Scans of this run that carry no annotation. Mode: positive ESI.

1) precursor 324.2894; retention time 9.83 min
306.2784[29]
271.2421[10]
193.1951[19]
159.1172[9]
147.1170[9]
145.1013[22]
135.1168[12]
133.1013[11]
131.0856[14]
121.1012[12]
119.0856[13]
109.1013[30]
107.0856[16]
105.0699[14]
95.0856[100]
93.0700[15]
86.0602[19]
81.0701[24]

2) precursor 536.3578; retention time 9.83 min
536.3586[73]
178.1077[6]
132.1020[22]
104.1071[100]
86.0965[5]

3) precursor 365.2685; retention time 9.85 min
329.2471[41]
311.2362[23]
299.2363[20]
185.1326[29]
173.1328[66]
161.1328[31]
159.1168[27]
145.1014[24]
133.1013[18]
131.0857[31]
121.1012[18]
119.0856[29]
109.1013[30]
107.0856[20]
105.0700[21]
97.1013[100]
95.0855[26]
81.0702[18]

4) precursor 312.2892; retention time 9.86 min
294.2789[100]
276.2686[12]
264.2687[16]
259.2414[7]
147.1171[8]
135.1167[6]
133.1013[10]
109.1013[14]
107.0859[7]
105.0700[12]
97.1013[10]
95.0856[26]
93.0700[8]
91.0543[7]
86.0602[69]
83.0857[12]
81.0701[19]
79.0544[9]

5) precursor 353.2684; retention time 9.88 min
317.2475[83]
299.2366[57]
287.2366[100]
201.1639[30]
199.1482[46]
187.1483[62]
185.1326[31]
175.1484[71]
173.1327[53]
159.1170[41]
145.1013[48]
133.1011[38]
121.1013[32]
119.0856[70]
109.1013[43]
107.0856[48]
105.0700[32]
95.0856[44]

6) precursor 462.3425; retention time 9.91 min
462.3430[100]
419.2179[2]
132.1021[21]
104.1071[93]
86.0966[3]

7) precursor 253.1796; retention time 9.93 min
253.1791[17]
221.1500[3]
206.1252[4]
197.1174[100]
179.1067[19]
151.1124[4]
147.1171[3]
141.0547[46]
133.1015[3]
123.0443[7]
119.0859[4]
113.0599[3]
109.1013[4]
107.0857[4]
99.0445[3]
97.0285[8]
95.0856[4]
95.0493[4]

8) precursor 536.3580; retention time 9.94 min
536.3591[88]
132.1019[19]
104.1071[100]
86.0969[2]

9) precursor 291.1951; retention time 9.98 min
291.1952[66]
273.1851[23]
245.1911[9]
233.1539[12]
231.1386[9]
191.1433[100]
175.1125[8]
157.1013[9]
147.1172[9]
135.0805[17]
133.1015[11]
123.0807[9]
121.1014[11]
119.0857[9]
109.1015[12]
109.0650[10]
107.0856[8]
95.0855[12]

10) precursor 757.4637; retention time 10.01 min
757.4647[100]
697.4429[39]
679.4312[12]
661.4164[5]
520.7537[3]
401.3193[3]
284.2405[3]
198.1983[3]
184.0736[5]
142.9691[3]

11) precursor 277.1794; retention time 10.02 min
277.1791[5]
259.1690[6]
221.1176[48]
203.1068[23]
165.0549[100]
147.1170[2]
147.0442[73]
133.1014[2]
121.1012[2]

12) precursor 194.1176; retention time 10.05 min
194.1177[100]
177.0913[5]
149.0964[35]
149.0597[2]
138.0916[5]
135.0442[52]
131.0856[2]
129.9790[3]
121.1014[6]
121.0646[2]
111.9684[7]
109.0650[1]
107.0856[2]
107.0491[3]
95.0493[6]
93.0698[5]

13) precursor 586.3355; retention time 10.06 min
586.3351[100]
528.2994[13]
527.2877[12]
440.0463[7]
343.0942[7]
199.1696[11]
171.1013[8]
140.0684[7]
75.0863[5]
75.0150[7]

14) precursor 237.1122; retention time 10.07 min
237.1098[40]
219.1386[17]
209.1172[100]
191.1430[31]
191.1070[25]
181.0496[38]
177.1276[64]
172.9777[16]
153.0547[31]
145.1015[18]
135.1171[14]
135.0806[32]
121.1010[23]
111.0443[28]
109.1014[19]
107.0857[20]
95.0857[18]
81.0701[14]

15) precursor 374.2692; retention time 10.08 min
356.2299[8]
255.2314[76]
194.1175[64]
177.0913[42]
149.0964[100]
135.1171[9]
133.1013[12]
131.0859[12]
129.0553[11]
121.1010[16]
111.0440[8]
109.1015[11]
107.0857[15]
101.0600[11]
95.0857[8]
95.0493[14]
93.0700[14]
91.0546[12]

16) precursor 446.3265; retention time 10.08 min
446.3264[67]
428.3163[37]
410.3059[11]
392.2951[2]
236.1499[2]
228.1596[18]
210.1490[27]
150.1279[3]
148.1120[3]
98.0965[100]

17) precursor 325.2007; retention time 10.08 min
325.2036[5]
293.1744[8]
269.1382[20]
251.1278[3]
237.1123[94]
219.1018[3]
209.1174[100]
191.1067[5]
181.1225[3]
181.0496[5]
153.0548[8]
115.0390[3]
111.0441[5]

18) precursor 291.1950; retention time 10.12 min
291.1946[87]
273.1850[12]
249.1850[100]
231.1374[5]
191.1426[6]
173.1325[4]
147.1171[4]
145.1015[6]
135.1169[5]
133.1011[8]
121.1012[6]
119.0855[4]
109.1012[6]
107.0856[6]
95.0855[5]
89.0598[8]
85.1014[5]
81.0701[6]

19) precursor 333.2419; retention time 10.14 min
315.2323[32]
315.1955[35]
191.1426[22]
185.1324[22]
173.1325[23]
171.1175[37]
159.1171[57]
157.1014[21]
131.0851[20]
122.9784[23]
119.0859[23]
109.1012[18]
107.0855[19]
105.0698[20]
104.9680[20]
95.0856[23]
93.0698[22]
85.1014[100]

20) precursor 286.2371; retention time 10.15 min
269.2124[2]
251.2013[3]
174.1126[14]
156.1020[100]
128.1071[42]

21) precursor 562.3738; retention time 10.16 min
562.3743[76]
132.1021[18]
104.1071[100]
86.0965[4]

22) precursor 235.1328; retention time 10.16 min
235.1329[66]
217.1588[11]
217.1227[100]
189.1636[17]
189.1272[9]
179.1069[17]
179.0703[12]
175.1484[20]
175.1118[11]
175.0755[12]
161.1331[14]
161.0964[9]
147.1170[18]
133.1014[22]
119.0857[22]
105.0699[13]
95.0855[10]
93.0700[10]

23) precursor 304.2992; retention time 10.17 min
304.2996[100]
212.2375[25]
91.0543[43]

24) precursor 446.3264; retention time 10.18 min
446.3294[61]
431.0951[12]
428.3159[46]
410.3062[12]
325.1646[4]
236.1490[7]
228.1598[17]
210.1492[25]
193.1225[14]
175.1122[9]
149.0963[11]
147.1173[3]
115.0391[80]
98.0965[100]
95.0855[7]
93.0701[4]
87.0438[6]
81.0701[4]

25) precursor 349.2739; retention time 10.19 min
331.2632[28]
317.2111[19]
313.2531[20]
301.2519[25]
203.1062[24]
187.1483[23]
185.0967[48]
173.1330[32]
159.1169[26]
145.1013[28]
133.1014[26]
121.1013[20]
119.0854[25]
109.1013[26]
107.0856[21]
95.0855[24]
85.1013[100]
81.0700[20]

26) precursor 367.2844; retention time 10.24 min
331.2635[26]
313.2531[19]
301.2512[29]
201.1645[12]
187.1484[20]
175.1482[22]
173.1323[15]
159.1169[13]
157.1022[11]
145.1013[12]
133.1015[18]
121.1013[14]
119.0857[25]
109.1013[19]
107.0857[14]
105.0701[13]
95.0858[16]
85.1013[100]

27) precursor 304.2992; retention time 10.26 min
304.2995[100]
212.2375[21]
91.0543[40]
80.0497[2]

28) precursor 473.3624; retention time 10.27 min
473.3671[100]
455.3518[28]
387.2498[27]
173.1327[14]
145.1013[14]
135.1167[14]
133.1012[13]
131.0861[13]
123.1173[26]
121.1015[28]
119.0860[25]
109.1014[31]
107.0852[27]
95.0856[38]
93.0701[32]
85.0286[14]
83.0859[14]
81.0702[41]

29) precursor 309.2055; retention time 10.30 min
291.1967[23]
291.1370[28]
253.1438[61]
221.1174[84]
193.1224[37]
175.1119[46]
157.1017[18]
147.1174[20]
137.0600[12]
133.1014[22]
133.0650[40]
115.0390[100]
109.1010[17]
107.0857[30]
95.0857[24]
87.0442[20]
85.0286[65]
81.0703[23]

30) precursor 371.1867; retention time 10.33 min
371.1862[74]
282.2797[11]
259.0605[15]
243.1029[100]
200.0482[22]
171.1164[2]
151.0734[13]
145.1014[3]
130.9778[5]
121.1016[3]
119.0860[2]
109.1015[5]
107.0857[2]
105.0700[2]
95.0858[2]
81.0700[3]

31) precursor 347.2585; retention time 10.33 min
347.2581[34]
329.2483[27]
311.2359[14]
299.2365[12]
217.1597[12]
199.1483[16]
197.1327[15]
185.1327[25]
173.1328[68]
171.1172[21]
157.1017[15]
145.1016[15]
133.1015[21]
131.0857[14]
121.1014[12]
119.0856[15]
107.0858[16]
85.1014[100]

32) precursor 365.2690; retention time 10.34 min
365.2715[16]
349.1108[13]
329.2479[37]
311.2368[15]
217.1594[16]
199.1484[13]
187.1485[13]
185.1323[23]
173.1328[98]
171.1172[19]
159.1169[14]
157.1016[19]
145.1013[16]
133.1015[16]
131.0858[16]
119.0858[18]
95.0857[20]
85.1014[100]

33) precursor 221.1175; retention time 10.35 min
221.1176[65]
203.1068[22]
193.1224[4]
179.1068[58]
175.1120[24]
165.0548[74]
161.0963[100]
137.0598[11]
133.1013[3]
105.0700[2]

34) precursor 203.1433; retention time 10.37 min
203.1432[100]
185.1326[32]
175.1119[1]
170.1091[13]
161.1325[3]
161.0962[3]
159.1170[1]
157.1013[6]
156.0935[1]
155.0854[1]
145.1012[1]
143.0855[1]
119.0856[3]

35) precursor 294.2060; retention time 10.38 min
277.1798[2]
221.1177[100]
203.1069[40]
179.1070[8]
175.1120[9]
165.0549[17]
161.0964[35]

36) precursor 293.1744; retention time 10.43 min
293.1745[54]
251.1277[4]
237.1123[100]
219.1019[10]
209.1175[47]
195.1017[6]
191.1068[12]
181.1222[3]
181.0497[38]
163.1120[3]
163.0391[5]
153.0548[15]
149.0963[2]
139.0391[2]
135.0441[3]
125.0598[3]
111.0805[2]
111.0441[10]

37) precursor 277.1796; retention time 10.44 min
277.1798[95]
236.1731[4]
235.1696[100]
221.1178[12]
219.1379[4]
203.1069[17]
179.1071[14]
177.1279[2]
175.1120[7]
165.0548[8]
163.0755[2]
161.0964[23]
159.1170[2]
147.0442[2]
133.1010[2]
95.0855[2]

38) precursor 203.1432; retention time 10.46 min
203.1434[100]
185.1328[29]
175.1117[3]
170.1093[11]
161.1331[3]
161.0964[15]
159.1171[2]
157.1013[6]
147.1170[3]
145.1010[1]
143.0857[1]
133.1015[6]
129.9790[2]
119.0858[5]
111.9685[3]
105.0700[2]
95.0856[1]
93.0701[1]

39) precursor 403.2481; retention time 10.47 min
403.2474[13]
385.2379[12]
213.1120[11]
195.1017[15]
177.0912[15]
169.0862[38]
161.1327[48]
151.0756[21]
149.0964[16]
137.0962[23]
133.1013[100]
131.0857[13]
123.0805[11]
119.0857[19]
109.1013[15]
107.0856[17]
105.0700[23]
95.0856[68]

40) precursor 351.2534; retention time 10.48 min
351.2522[31]
333.2408[23]
265.1797[23]
227.1279[37]
209.1176[25]
191.1076[42]
181.1226[32]
163.1120[80]
145.1018[21]
123.1171[28]
121.1012[36]
119.0860[21]
109.1015[100]
107.0858[44]
99.0443[24]
95.0858[28]
93.0702[25]
81.0703[25]

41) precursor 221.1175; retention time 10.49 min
221.1175[70]
203.1430[3]
203.1072[22]
179.1069[56]
175.1120[23]
165.0549[68]
163.1124[3]
161.1323[6]
161.0964[100]
147.0804[5]
137.0599[13]
133.1013[8]
123.1169[8]
119.0856[3]
109.1013[5]
95.0855[7]
93.0699[3]
81.0701[6]

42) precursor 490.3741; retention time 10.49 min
490.3747[94]
132.1021[20]
104.1071[100]
86.0966[4]

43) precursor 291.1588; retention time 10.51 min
291.1578[100]
273.2207[1]
273.1822[2]
234.0890[8]
191.1433[2]
189.1268[2]
161.0962[2]
159.1163[4]
145.1006[1]
135.0802[2]
133.1011[2]
123.1164[5]
121.1011[2]
109.1009[6]
107.0854[3]
105.0699[2]
95.0855[4]
81.0698[5]

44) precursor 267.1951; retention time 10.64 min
267.1955[53]
249.1851[4]
221.1903[15]
207.1745[100]
189.1638[3]
179.1432[3]
165.0911[2]
137.0958[2]
133.1012[3]
123.0805[8]
119.0857[5]
109.1014[3]
109.0649[3]
107.0855[3]
98.9840[2]
95.0857[7]
83.0857[2]
81.0701[4]

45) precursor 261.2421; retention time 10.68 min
107.0704[78]
89.0598[100]
85.1013[34]

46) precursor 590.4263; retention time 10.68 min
573.4023[16]
447.2597[6]
335.2572[5]
291.2319[40]
247.2055[21]
209.1182[8]
177.1123[17]
165.0913[22]
163.1120[8]
149.0964[12]
147.0805[13]
135.0804[11]
133.0860[71]
131.0701[5]
121.0648[26]
89.0598[100]
87.0442[13]
85.1013[16]

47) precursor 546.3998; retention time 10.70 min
529.3716[19]
403.2327[23]
291.2315[34]
247.2053[18]
209.1172[14]
190.0710[23]
177.1124[20]
165.0911[25]
149.0964[16]
147.0807[11]
144.0656[29]
135.0802[12]
134.0812[17]
133.0860[67]
130.0501[16]
121.0648[42]
89.0598[100]
85.1013[19]

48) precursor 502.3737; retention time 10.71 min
485.3485[30]
447.3477[5]
359.2072[46]
291.2318[42]
247.2060[21]
209.1174[16]
177.1124[20]
165.0913[42]
163.1121[5]
149.0963[11]
147.0805[15]
135.0805[8]
133.0861[73]
121.0650[58]
93.0700[7]
89.0598[100]
87.0443[8]
85.1014[21]

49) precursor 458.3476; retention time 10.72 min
447.3480[5]
441.3214[35]
315.1801[100]
291.2314[23]
271.1541[5]
247.2052[17]
227.1276[8]
209.1174[25]
177.1124[13]
165.0911[59]
149.0959[6]
147.0805[13]
135.0804[6]
133.0860[77]
121.0649[75]
93.0700[9]
89.0598[81]
85.1013[22]

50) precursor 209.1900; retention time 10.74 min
209.1902[100]
153.1275[3]
150.0666[2]
135.1171[3]
125.0963[4]
121.1013[3]
117.9596[2]
111.0806[13]
109.1014[3]
107.0856[5]
97.1015[2]
97.0649[10]
95.0856[6]
93.0699[6]
83.0858[3]
83.0493[3]
81.0701[5]
79.0544[2]

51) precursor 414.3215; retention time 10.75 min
397.2946[7]
396.4218[9]
291.2321[3]
271.1539[100]
247.2056[4]
209.1176[13]
183.1018[4]
177.1122[10]
165.0913[58]
149.0961[4]
147.0810[3]
133.0861[27]
121.0649[88]
95.0857[4]
93.0701[12]
91.0542[4]
89.0598[59]
85.1013[20]

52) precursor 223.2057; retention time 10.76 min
223.2059[100]
205.1948[3]
167.1441[4]
153.1275[13]
149.0238[2]
139.1118[21]
125.0960[8]
121.1010[4]
111.0806[9]
109.1014[4]
107.0855[4]
97.0649[5]
95.0857[5]
93.0699[3]
85.1014[2]
83.0857[6]
83.0492[6]
81.0700[3]

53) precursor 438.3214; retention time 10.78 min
438.3220[51]
420.3111[100]
402.3013[42]
379.2835[20]
378.3011[28]
361.2738[23]
343.2638[34]
325.2514[15]
318.2788[26]
283.2412[29]
199.1481[16]
161.1327[24]
153.1275[20]
135.1170[18]
121.1012[19]
107.0856[23]
95.0855[19]
81.0701[18]

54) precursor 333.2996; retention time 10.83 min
233.1532[15]
221.1168[3]
161.0952[2]
159.1158[2]
151.0967[64]
133.0858[23]
122.9786[14]
107.0858[2]
107.0700[8]
104.9681[12]
99.1167[3]
95.0851[2]
92.0573[3]
89.0598[100]
85.1013[86]
81.0698[3]

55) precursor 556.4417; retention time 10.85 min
539.4159[12]
447.3492[3]
371.2269[6]
327.2012[3]
301.2739[6]
257.2476[9]
221.1387[3]
177.1122[20]
169.1952[3]
133.0860[62]
131.0703[3]
117.0910[6]
111.1170[3]
107.0703[3]
97.1012[4]
89.0598[100]
87.0442[5]
85.1013[17]

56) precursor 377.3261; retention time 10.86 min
377.3255[15]
331.2613[5]
195.1228[53]
177.1122[9]
151.0969[12]
133.0860[46]
107.0705[8]
99.1170[5]
89.0598[100]
85.1013[47]

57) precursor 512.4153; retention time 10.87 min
495.3902[16]
447.3475[6]
327.1997[8]
301.2735[6]
283.1743[3]
257.2481[7]
177.1124[19]
133.0860[56]
117.0914[6]
111.1173[5]
107.0705[4]
99.1172[4]
97.1013[4]
89.0598[100]
85.1013[17]

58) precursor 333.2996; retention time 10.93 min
151.0967[54]
133.0860[19]
122.9789[3]
107.0704[7]
104.9682[3]
89.0598[100]
85.1013[43]

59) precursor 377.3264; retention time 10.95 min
349.3405[4]
272.1773[3]
246.0867[5]
241.7276[4]
195.1225[65]
151.0967[7]
145.1011[4]
133.0864[41]
119.0854[5]
107.0706[8]
95.0855[6]
89.0598[100]
85.1013[29]
81.0699[5]

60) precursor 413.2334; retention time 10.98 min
413.2340[100]
301.1079[44]
242.0950[24]
188.9829[10]
179.1071[1]
157.1009[1]
109.1013[1]
95.0860[1]

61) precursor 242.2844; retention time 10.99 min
242.2847[100]
173.0984[1]
117.0278[2]
85.1014[14]

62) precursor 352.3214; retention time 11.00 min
352.3221[23]
335.2947[100]
317.2841[17]
307.2991[7]
173.1325[7]
149.1324[7]
137.1327[10]
135.1171[12]
133.1013[6]
123.1169[22]
121.1013[12]
109.1013[41]
107.0857[10]
97.1013[14]
95.0857[66]
93.0701[9]
83.0858[21]
81.0701[56]

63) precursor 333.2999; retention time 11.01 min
252.2658[3]
151.0968[48]
133.0860[16]
122.9786[4]
107.0705[11]
104.9682[4]
89.0599[100]
85.1013[22]

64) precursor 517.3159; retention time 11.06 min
517.3172[10]
461.2532[18]
293.1751[11]
237.1124[100]
219.1023[2]
209.1176[96]
207.1376[2]
191.1067[8]
181.0497[11]
153.0548[7]
121.1010[2]
111.0443[2]

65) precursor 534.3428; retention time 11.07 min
517.3158[27]
461.2534[21]
293.1743[22]
237.1124[100]
209.1175[80]
191.1069[3]
181.0497[7]
163.0397[2]
153.0550[2]

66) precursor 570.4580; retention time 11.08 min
553.4308[7]
371.2296[5]
271.2638[5]
177.1124[14]
133.0862[43]
117.0911[5]
89.0599[100]
87.0442[3]
85.1014[15]

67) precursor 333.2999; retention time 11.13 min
197.1797[2]
151.0968[39]
133.0859[19]
113.9811[2]
107.0702[3]
89.0599[100]
85.1013[24]

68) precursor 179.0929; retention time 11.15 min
179.0931[17]
161.0820[3]
161.0602[4]
138.0663[3]
137.0824[100]
120.0558[7]
110.0715[4]
96.0559[4]
95.0605[24]

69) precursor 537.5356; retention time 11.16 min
537.5364[6]
299.3055[21]
282.2791[100]
281.2950[30]

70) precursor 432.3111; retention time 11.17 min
432.3115[69]
414.3011[100]
396.2896[24]
213.1641[8]
192.1382[9]
179.1434[11]
151.1119[12]
149.1328[9]
147.0806[14]
133.1015[11]
121.1012[10]
119.0857[12]
109.1015[18]
107.0856[10]
99.0805[8]
98.0966[12]
95.0856[8]
95.0492[11]

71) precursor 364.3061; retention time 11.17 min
319.2835[30]
247.8811[5]
179.0913[9]
151.0968[97]
133.0863[33]
118.8555[4]
97.1010[5]
89.0598[100]
85.1015[26]

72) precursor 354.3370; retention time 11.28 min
336.3274[24]
319.2996[60]
301.2884[26]
175.1484[21]
149.1326[22]
147.1169[23]
137.1327[21]
135.1170[31]
133.1016[21]
123.1169[35]
121.1014[34]
111.1170[44]
109.1013[57]
107.0857[20]
97.1014[100]
95.0857[91]
83.0858[99]
81.0701[79]

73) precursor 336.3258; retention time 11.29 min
336.3268[40]
319.3005[100]
301.2894[51]
161.1333[19]
147.1172[11]
135.1171[34]
133.1014[25]
123.1169[39]
121.1012[38]
111.1170[22]
109.1014[71]
107.0859[11]
100.0759[11]
97.1015[55]
95.0857[96]
93.0698[18]
83.0857[57]
81.0702[86]

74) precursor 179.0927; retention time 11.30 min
179.0930[15]
161.0826[3]
138.0665[2]
137.0824[100]
120.0558[6]
110.0715[2]
97.0396[2]
96.0557[4]
95.0605[23]

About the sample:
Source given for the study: environmental samples
Instrument: Q Exactive
Preparation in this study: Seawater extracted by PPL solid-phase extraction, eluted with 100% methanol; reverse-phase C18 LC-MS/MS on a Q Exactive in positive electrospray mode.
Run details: latitude and longitude as deposited: 34.85 N, 121.48 W; method: C18 reverse phase, positive ESI, Q Exactive; extract: PPL solid-phase extraction, methanol elution; material: seawater dissolved organic matter
Title: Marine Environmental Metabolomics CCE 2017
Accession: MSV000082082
